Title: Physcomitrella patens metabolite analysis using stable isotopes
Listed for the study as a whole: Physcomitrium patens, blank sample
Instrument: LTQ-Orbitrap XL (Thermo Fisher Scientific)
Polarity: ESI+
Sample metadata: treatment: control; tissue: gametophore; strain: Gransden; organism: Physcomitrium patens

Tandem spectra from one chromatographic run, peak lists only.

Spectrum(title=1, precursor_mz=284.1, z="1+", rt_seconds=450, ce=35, moz=[87.0,105.1,248.3,249.1,254.2,265.4,266.1,266.8], rel=[22.2,100.0,3.1,6.7,2.0,6.5,8.8,62.7])

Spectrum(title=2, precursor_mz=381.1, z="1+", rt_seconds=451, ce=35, moz=[201.1,212.2,219.1,229.9,251.1,252.0,259.2,267.1,274.9,277.0,290.9,319.0,321.4,337.0,345.3,363.1], rel=[29.2,16.7,24.5,2.4,2.0,3.7,2.3,2.3,2.7,2.4,2.7,4.7,2.3,9.1,3.4,100.0])

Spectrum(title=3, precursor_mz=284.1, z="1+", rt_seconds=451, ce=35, moz=[87.0,105.0,248.4,249.0,254.1,265.0,265.6,266.7], rel=[22.0,100.0,2.1,5.6,2.0,2.9,2.8,65.0])

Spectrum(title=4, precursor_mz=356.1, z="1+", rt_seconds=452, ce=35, moz=[177.1,187.2,194.1,296.4,320.2,337.4,338.2,338.8], rel=[52.1,2.8,32.1,2.5,2.1,7.1,34.5,100.0])

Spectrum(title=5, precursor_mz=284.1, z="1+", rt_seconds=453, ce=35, moz=[87.0,105.0,249.2,254.1,265.4,266.1,266.8], rel=[20.7,100.0,3.9,2.3,4.4,18.4,44.6])

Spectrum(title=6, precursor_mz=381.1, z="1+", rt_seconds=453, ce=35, moz=[180.2,201.0,212.1,219.1,234.2,247.0,252.2,275.1,290.9,319.0,321.0,337.0,344.9,363.0], rel=[3.8,20.7,10.5,16.6,2.4,2.2,3.0,7.6,2.8,6.9,8.0,6.9,9.0,100.0])

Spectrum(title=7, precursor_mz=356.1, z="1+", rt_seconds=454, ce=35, moz=[177.1,194.1,337.7,338.7], rel=[37.4,23.8,10.9,100.0])

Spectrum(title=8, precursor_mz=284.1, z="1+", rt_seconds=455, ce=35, moz=[87.1,105.0,249.1,265.1,265.7,266.6], rel=[19.2,100.0,4.1,2.2,3.7,60.6])

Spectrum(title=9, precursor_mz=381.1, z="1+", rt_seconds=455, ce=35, moz=[200.9,212.2,219.0,247.0,251.1,252.2,274.9,301.0,319.0,321.0,337.0,345.0,363.0], rel=[12.7,5.2,17.8,3.6,2.4,2.3,9.5,2.4,6.1,2.8,7.9,9.2,100.0])

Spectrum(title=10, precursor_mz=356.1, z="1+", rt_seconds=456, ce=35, moz=[177.1,194.1,338.1,338.9], rel=[43.3,32.4,28.8,100.0])

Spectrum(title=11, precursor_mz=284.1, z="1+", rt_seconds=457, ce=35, moz=[87.0,105.0,249.0,265.4,266.6], rel=[22.1,100.0,3.0,5.0,63.7])

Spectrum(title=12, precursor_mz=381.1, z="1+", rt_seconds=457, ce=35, moz=[201.1,212.2,219.0,275.0,291.1,319.0,321.0,336.3,337.1,345.0,363.0], rel=[11.0,3.9,11.9,10.3,2.3,9.5,2.8,2.7,5.2,9.1,100.0])
